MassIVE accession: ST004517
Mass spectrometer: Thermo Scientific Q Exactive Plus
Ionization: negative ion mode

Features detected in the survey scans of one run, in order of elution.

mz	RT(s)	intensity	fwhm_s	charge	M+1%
273.948	60	9.8e4	5	-	-
305.067	60	5.8e5	9	1	14
179.039	60	2.0e5	8	-	-
160.008	60	1.5e5	7	-	-
253.120	61	1.4e5	10	-	-
227.141	61	1.1e5	6	-	-
201.125	62	2.6e5	9	-	-
116.929	62	3.2e5	154	-	-
248.034	64	9.6e4	9	-	-
145.099	64	1.3e5	10	-	-
146.939	67	1.2e5	14	-	-
198.937	68	3.7e5	14	-	-
207.932	68	2.7e5	11	-	-
190.929	69	2.0e5	14	-	-
133.009	72	1.2e5	7	-	-
304.992	74	4.1e5	4	1	11
289.018	74	1.7e5	4	1	11
232.940	74	1.4e5	5	-	-
135.019	74	2.1e5	7	-	-
231.932	74	1.7e5	15	-	-
235.927	75	2.6e5	10	-	-
131.046	76	1.3e5	3	-	-
274.094	76	1.0e6	3	1	17
237.062	76	1.0e6	2	-	-
163.062	76	9.6e5	2	-	-
230.031	76	9.1e5	2	-	-
395.096	76	9.1e5	2	-	-
119.035	76	8.8e5	2	-	-
335.063	76	8.6e5	2	-	-
154.015	76	8.5e5	2	-	-
130.051	76	8.3e5	3	-	-
231.051	76	8.2e5	2	-	-
101.025	76	8.2e5	6	-	-
216.034	76	7.9e5	2	-	-
185.094	76	7.9e5	2	-	-
287.078	76	7.8e5	7	1	16
217.083	76	7.8e5	2	-	-
357.141	76	7.6e5	3	-	-
499.131	76	7.6e5	2	1	29
238.073	76	7.5e5	3	1	20
108.020	76	7.4e5	2	-	-
311.099	76	7.2e5	2	-	-
184.073	76	6.9e5	2	-	-
313.080	76	6.7e5	2	-	-
200.057	76	6.5e5	3	-	-
247.046	76	6.5e5	2	-	-
116.072	76	6.5e5	4	-	-
288.121	76	6.3e5	2	-	-
158.046	76	6.2e5	2	-	-
201.041	76	6.1e5	2	-	-
187.073	76	6.1e5	3	-	-
495.184	76	6.1e5	2	-	-
201.089	76	6.0e5	2	-	-
94.030	76	5.8e5	2	-	-
303.073	76	5.7e5	2	-	-
221.067	76	5.6e5	2	-	-
275.089	76	5.4e5	2	-	-
249.062	76	5.4e5	3	-	-
446.142	76	5.3e5	2	-	-
204.052	76	5.3e5	2	-	-
253.094	76	5.1e5	2	-	-
258.063	76	5.1e5	2	-	-
92.026	76	5.0e5	2	-	-
233.067	76	4.9e5	3	-	-
318.131	76	4.9e5	2	-	-
236.078	76	4.9e5	2	-	-
231.099	76	4.9e5	2	-	-
261.062	76	4.8e5	2	-	-
219.051	76	4.8e5	2	-	-
114.056	76	4.7e5	3	-	-
232.047	76	4.6e5	2	-	-
136.029	76	4.6e5	2	-	-
263.078	76	4.5e5	2	-	-
277.057	76	4.4e5	2	-	-
110.025	76	4.4e5	2	-	-
246.062	76	4.4e5	2	-	-
304.069	76	4.4e5	3	-	-
235.083	76	4.3e5	3	-	-
350.110	76	4.3e5	2	-	-
232.083	76	4.3e5	2	-	-
265.094	76	4.2e5	2	-	-
321.084	76	4.2e5	2	-	-
85.030	76	4.0e5	2	-	-
143.047	76	4.0e5	2	-	-
228.100	76	3.9e5	2	-	-
289.094	76	3.9e5	3	-	-
218.067	76	3.8e5	3	-	-
217.120	76	3.7e5	6	-	-
197.057	76	3.7e5	2	-	-
357.105	76	3.6e5	2	-	-
185.046	76	3.6e5	2	-	-
333.095	76	3.6e5	2	-	-
206.050	76	3.6e5	2	-	-
203.057	76	3.6e5	6	-	-
237.099	76	3.5e5	2	-	-
308.099	76	3.5e5	2	-	-
415.147	76	3.5e5	2	-	-
190.073	76	3.5e5	2	-	-
281.088	76	3.5e5	2	-	-
171.042	76	3.4e5	2	-	-
457.122	76	3.4e5	2	-	-
276.073	76	3.3e5	2	-	-
192.034	76	3.3e5	3	-	-
234.062	76	3.3e5	2	-	-
275.042	76	3.3e5	2	-	-
257.115	76	3.2e5	2	-	-
275.078	76	3.2e5	3	-	-
181.996	76	3.2e5	2	-	-
299.089	76	3.2e5	3	-	-
280.069	76	3.2e5	2	-	-
88.041	76	3.2e5	3	-	-
293.089	76	3.1e5	2	-	-
163.025	76	3.1e5	2	-	-
206.997	76	3.0e5	2	-	-
309.084	76	3.0e5	6	-	-
359.110	76	3.0e5	2	-	-
280.104	76	2.9e5	2	-	-
185.057	76	2.8e5	3	-	-
173.046	76	2.8e5	7	-	-
227.068	76	2.8e5	3	-	-
511.179	76	2.8e5	2	-	-
475.133	76	2.8e5	3	-	-
519.158	76	2.8e5	2	-	-
367.137	76	2.7e5	3	-	-
651.200	76	2.7e5	2	-	-
175.062	76	2.7e5	7	-	-
212.057	76	2.7e5	5	-	-
313.141	76	2.7e5	3	-	-
193.072	76	2.6e5	2	-	-
300.073	76	2.6e5	2	-	-
452.142	76	2.6e5	2	-	-
224.057	76	2.6e5	2	-	-
377.121	76	2.6e5	2	-	-
277.093	76	2.6e5	3	-	-
337.079	76	2.6e5	2	-	-
355.125	76	2.6e5	2	-	-
171.078	76	2.5e5	2	-	-
176.057	76	2.5e5	2	-	-
366.095	76	2.5e5	2	-	-
364.126	76	2.5e5	2	-	-
188.093	76	2.5e5	2	-	-
187.062	76	2.5e5	4	-	-
303.120	76	2.5e5	3	-	-
353.110	76	2.5e5	3	-	-
139.051	76	2.5e5	2	-	-
267.996	76	2.4e5	2	-	-
336.094	76	2.4e5	2	-	-
405.116	76	2.4e5	3	-	-
311.135	76	2.4e5	3	-	-
449.131	76	2.4e5	2	-	-
173.010	76	2.4e5	2	-	-
274.058	76	2.3e5	5	-	-
358.163	76	2.3e5	2	-	-
171.030	76	2.3e5	3	-	-
235.047	76	2.3e5	2	-	-
214.023	76	2.3e5	6	-	-
306.084	76	2.3e5	2	-	-
305.136	76	2.3e5	2	-	-
346.126	76	2.3e5	2	-	-
259.083	76	2.3e5	4	-	-
248.115	76	2.2e5	2	-	-
271.130	76	2.2e5	2	-	-
333.131	76	2.2e5	2	-	-
262.040	76	2.2e5	3	-	-
181.037	76	2.2e5	2	-	-
279.073	76	2.2e5	2	-	-
359.158	76	2.2e5	4	-	-
248.078	76	2.2e5	3	-	-
377.109	76	2.1e5	2	-	-
304.115	76	2.1e5	2	-	-
248.024	76	2.1e5	2	-	-
213.089	76	2.1e5	3	-	-
114.020	76	2.1e5	3	-	-
413.131	76	2.1e5	2	-	-
139.040	76	2.1e5	3	-	-
253.039	76	2.1e5	3	-	-
319.068	76	2.1e5	3	-	-
261.074	76	2.0e5	3	-	-
166.015	76	2.0e5	2	-	-
247.094	76	2.0e5	4	-	-
395.132	76	2.0e5	3	-	-
190.019	76	2.0e5	4	-	-
267.073	76	2.0e5	3	-	-
205.072	76	2.0e5	8	-	-
304.105	76	2.0e5	2	-	-
245.078	76	2.0e5	6	-	-
262.058	76	2.0e5	2	-	-
447.174	76	2.0e5	3	-	-
217.072	76	2.0e5	2	-	-
173.057	76	1.9e5	2	-	-
116.035	76	1.9e5	2	-	-
345.142	76	1.9e5	2	-	-
265.057	76	1.9e5	2	-	-
244.047	76	1.8e5	2	-	-
339.094	76	1.8e5	2	-	-
185.068	76	1.8e5	2	-	-
287.089	76	1.8e5	2	-	-
341.110	76	1.8e5	2	-	-
355.089	76	1.8e5	3	-	-
247.083	76	1.8e5	2	-	-
